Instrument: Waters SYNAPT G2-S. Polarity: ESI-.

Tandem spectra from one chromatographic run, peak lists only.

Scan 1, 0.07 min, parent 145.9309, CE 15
strong (>30%): 67.488

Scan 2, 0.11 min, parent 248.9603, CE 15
strong (>30%): 97.018 108.963 121.027 135.916 136.921 164.897 230.254 231.936

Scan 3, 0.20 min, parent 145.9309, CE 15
strong (>30%): 99.926 142.601

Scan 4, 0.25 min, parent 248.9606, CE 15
strong (>30%): 52.044 148.892 148.909 165.195 166.867 218.242 236.934 241.102

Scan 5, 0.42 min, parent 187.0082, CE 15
strong (>30%): 107.051
medium (5-30%): 105.034 137.953 144.900

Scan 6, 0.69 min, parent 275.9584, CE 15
strong (>30%): 92.929
medium (5-30%): 78.958 79.957 106.954 130.023 138.971 152.980 157.098 172.890 174.887 177.017 191.053 199.963 211.001 212.026 214.999 260.887

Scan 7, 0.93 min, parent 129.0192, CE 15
strong (>30%): 54.894

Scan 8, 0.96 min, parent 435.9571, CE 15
strong (>30%): 96.960 127.921 127.955 136.938 137.978 149.978 155.951 158.938 181.070 195.983 199.943 206.868 207.917 257.979 276.056
medium (5-30%): 127.037 156.956 156.961 167.024 167.987 170.003 170.980 172.953 173.989 200.945 200.951 225.009 258.989

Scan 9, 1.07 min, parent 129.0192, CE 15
strong (>30%): 53.660

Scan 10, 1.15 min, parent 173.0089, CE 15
strong (>30%): 78.957 84.021 85.029 93.033 111.008 112.012 127.075 131.084 157.013

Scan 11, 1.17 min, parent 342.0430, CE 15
strong (>30%): 111.008 166.048 194.042 194.046 222.992
medium (5-30%): 79.958 85.029 93.035 96.961 125.024 128.037 136.031 142.964 143.032 147.031 148.042 150.018 151.003 164.034 165.167 168.028 169.033 179.781 191.018 231.007 238.033 277.996 342.045

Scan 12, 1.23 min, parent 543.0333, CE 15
strong (>30%): 260.022 282.004
medium (5-30%): 119.052 180.067 185.999 199.007 214.020 215.001 222.993 261.026 283.007 423.937 543.031
weak (<5%): 74.024 93.035 96.962 112.003 181.066 184.107 192.980 215.019 215.999 248.066 262.021 284.010 297.977 401.929 451.877

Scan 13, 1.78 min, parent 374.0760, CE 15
strong (>30%): 95.954 96.960 106.028 111.008 111.045 112.042 113.021 119.051 122.036 131.035 138.029 142.982 150.017 157.013 161.041 164.058 176.981 180.066 181.062 193.097 198.072 207.067 210.991 215.029 246.935 250.079 277.084 313.215

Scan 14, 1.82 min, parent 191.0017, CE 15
strong (>30%): 111.044 191.002
medium (5-30%): 80.963 83.049 95.052 109.941 112.045 131.036 132.030 145.049 148.026 148.041 148.081 159.030 163.041 178.026

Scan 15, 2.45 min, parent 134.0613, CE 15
strong (>30%): 90.805 107.050 134.059
medium (5-30%): 53.200 59.518 86.819 118.773

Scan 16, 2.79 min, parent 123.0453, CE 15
strong (>30%): 105.034 123.047
medium (5-30%): 58.897 108.021

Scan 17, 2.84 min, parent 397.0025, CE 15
strong (>30%): 107.050 187.007
medium (5-30%): 188.010
weak (<5%): 79.957 108.054 189.003

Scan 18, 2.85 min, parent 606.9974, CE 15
strong (>30%): 187.007 397.003
medium (5-30%): 107.050 188.010
weak (<5%): 79.958 189.002 398.006 399.000

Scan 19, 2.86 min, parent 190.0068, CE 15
strong (>30%): 107.050
medium (5-30%): 108.054 109.055
weak (<5%): 81.954

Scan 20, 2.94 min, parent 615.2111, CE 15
strong (>30%): 187.007
medium (5-30%): 107.050 188.007 189.003 231.993 340.050 420.005 421.010
weak (<5%): 79.957 80.965 188.013 194.047 239.039 247.966 322.038 377.086 396.998 397.007 398.008 401.995 404.040

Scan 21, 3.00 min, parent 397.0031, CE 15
strong (>30%): 187.007
medium (5-30%): 107.051 188.011 189.003
weak (<5%): 79.957 108.054

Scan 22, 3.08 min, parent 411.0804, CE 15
strong (>30%): 123.044 145.062 149.061 150.057 158.064 161.026 163.025 177.092 184.098 187.008 191.108 194.042 207.014 210.007 229.149 235.100 237.074 238.059 241.074 248.078 267.944 276.163 295.040 301.237 310.808 324.034 345.153 347.055

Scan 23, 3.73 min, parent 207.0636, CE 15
strong (>30%): 159.043 161.056 179.069 207.063
medium (5-30%): 74.950 122.035 159.039 183.812

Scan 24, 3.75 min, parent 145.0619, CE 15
strong (>30%): 71.092

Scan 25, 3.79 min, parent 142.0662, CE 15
strong (>30%): 142.068
medium (5-30%): 138.575

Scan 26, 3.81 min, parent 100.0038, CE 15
strong (>30%): 59.469

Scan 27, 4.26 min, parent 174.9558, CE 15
strong (>30%): 86.978 159.892

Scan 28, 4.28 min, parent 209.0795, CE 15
strong (>30%): 141.092 209.080
medium (5-30%): 139.078 142.095 163.076 166.092 181.083 183.100
weak (<5%): 118.954 123.082 147.891 148.901 156.056 161.060

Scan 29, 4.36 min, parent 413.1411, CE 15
strong (>30%): 209.076 345.152
medium (5-30%): 85.030 95.024 132.021 149.009 150.031 184.872 195.114 199.032 226.830 228.909 235.092 237.060 241.052 241.947 249.085 259.075 259.135 322.037 335.090 338.046 346.161 347.168 353.085 368.113 370.907 373.176

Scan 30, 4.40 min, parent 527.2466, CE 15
strong (>30%): 319.191
medium (5-30%): 320.193
weak (<5%): 321.198 333.206 527.249

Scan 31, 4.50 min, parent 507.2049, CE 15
strong (>30%): 101.025 130.064 150.905 174.056 191.903 196.040 258.010 264.021 268.074 295.985 296.989 334.171 432.170
medium (5-30%): 124.009 150.918 163.111 175.063 196.035 242.042 242.047 243.151 264.134 267.160 277.131 310.990 331.080 333.211 373.772

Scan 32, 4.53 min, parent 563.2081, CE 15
strong (>30%): 319.190
medium (5-30%): 113.025 269.150 270.154 320.193 387.177 495.220 496.225 563.210
weak (<5%): 85.029 127.052 271.157 321.195

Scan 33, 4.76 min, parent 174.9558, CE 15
strong (>30%): 102.973 130.967

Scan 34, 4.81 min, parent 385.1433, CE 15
strong (>30%): 259.181 319.191
medium (5-30%): 260.182 260.188 275.201 320.195 385.146
weak (<5%): 86.061 172.113 273.184

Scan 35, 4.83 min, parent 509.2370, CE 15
strong (>30%): 333.208
medium (5-30%): 85.028 155.001 221.101 229.950 259.181 264.021 275.206 284.952 290.025 295.146 303.071 312.100 319.194 330.846 334.209 334.218 335.175 362.756 377.104 377.153 388.836 425.177 441.208 443.184 444.078 468.016 488.854

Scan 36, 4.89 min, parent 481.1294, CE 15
strong (>30%): 345.155
medium (5-30%): 113.024 346.158 413.141
weak (<5%): 75.008 85.029 367.137 414.144

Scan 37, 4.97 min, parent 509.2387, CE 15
strong (>30%): 100.042 166.897 179.107 180.894 194.907 220.963 245.016 257.220 271.057 286.838 290.138 329.876 330.105 330.831 333.165 337.201 358.124 370.867 390.091 411.066 421.138 422.091 423.507 427.199 442.191 445.186 463.279 494.168

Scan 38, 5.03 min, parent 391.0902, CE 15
strong (>30%): 111.010 126.102 149.025 149.907 151.924 167.035 178.064 203.068 206.916 217.047 236.203 254.915 261.834 262.069 276.745 302.783 326.143 326.158 346.159 349.148
medium (5-30%): 162.889 180.045 218.084 235.102 286.793 325.041 347.183 374.161

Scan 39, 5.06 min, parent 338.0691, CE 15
strong (>30%): 258.113
medium (5-30%): 159.046 187.039 259.117
weak (<5%): 216.106 259.112 338.068

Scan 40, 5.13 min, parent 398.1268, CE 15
strong (>30%): 318.170 398.126
medium (5-30%): 148.052 217.087 319.174
weak (<5%): 147.045 161.060 234.115 320.177

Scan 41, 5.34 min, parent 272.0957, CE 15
strong (>30%): 166.868 204.034 272.097
medium (5-30%): 96.022 101.039 106.981 107.049 124.008 138.912 149.061 151.945 160.045 160.075 163.112 184.020 184.878 187.009 189.054 206.116 208.868 252.917

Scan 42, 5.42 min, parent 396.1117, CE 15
strong (>30%): 98.062 102.933 206.057 316.158 317.162 396.113
medium (5-30%): 91.054 107.043 130.969 137.997 146.037 147.047 150.090 150.916 168.105 170.988 175.080 207.060 221.082 227.869 241.047 246.051 246.078 276.107 329.194 339.124 340.124 349.067

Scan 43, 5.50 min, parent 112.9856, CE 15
strong (>30%): 99.926
medium (5-30%): 58.381 79.457

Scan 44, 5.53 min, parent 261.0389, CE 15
strong (>30%): 77.038 79.111 99.082 101.925 121.029 121.069 147.011 176.052 203.131 225.867
medium (5-30%): 135.080 137.098 149.061 181.032 186.106 193.050 201.130 209.856 219.014 242.144 245.099 256.860

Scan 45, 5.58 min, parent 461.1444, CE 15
strong (>30%): 98.942 113.023 117.957 139.005 145.889 162.928 202.061 206.080 219.853 221.080 228.079 229.131 241.122 242.978 272.064 281.166 285.117 287.093 287.127 309.111 326.854 339.120 346.177 347.070 372.764 397.149 417.111 461.142

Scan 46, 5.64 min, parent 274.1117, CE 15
strong (>30%): 96.024 109.028 115.920 136.004 138.912 185.882 191.972 199.076 210.149 215.881 255.157 274.112
medium (5-30%): 140.994 161.026 173.913 188.085 211.861 218.055 267.938

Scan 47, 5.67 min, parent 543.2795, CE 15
strong (>30%): 543.280
weak (<5%): 75.009 85.029 113.025 320.098 337.240 425.254 461.143 525.269

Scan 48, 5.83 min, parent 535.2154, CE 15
strong (>30%): 113.026 129.092 165.091 166.007 218.995 234.117 234.954 257.153 263.092 269.855 284.174 285.062 323.168 333.206 333.791 338.069 347.173 359.133 372.184 399.201 401.160 408.967 445.118 455.389 471.126 510.323 512.151 523.233

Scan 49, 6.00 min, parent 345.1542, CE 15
strong (>30%): 150.064 220.142 230.022 345.154
medium (5-30%): 85.031 113.024 113.028 121.064 136.054 137.058 149.060 151.064 157.014 165.054 166.869 167.001 173.102 218.024 219.132 219.140 220.166 222.133 223.131 229.017 257.052 263.124 281.765 327.137

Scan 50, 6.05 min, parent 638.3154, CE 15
strong (>30%): 96.961 116.929 541.261 594.179
medium (5-30%): 85.029 114.936 138.949 167.949 201.113 213.957 270.137 326.968 392.065 437.104 453.202 464.299 472.151 500.176 531.162 542.272 543.269 564.171 577.174 593.183 594.160 595.079 595.181 638.319

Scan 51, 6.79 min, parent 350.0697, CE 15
strong (>30%): 159.044 270.113 272.129
medium (5-30%): 109.068 115.058 126.028 135.044 143.049 145.030 154.059 187.041 188.049 188.086 189.059 195.051 249.154 251.165 266.093 271.118 273.132 274.146 275.874 319.185 319.193 335.218
weak (<5%): 270.051 287.167 306.215
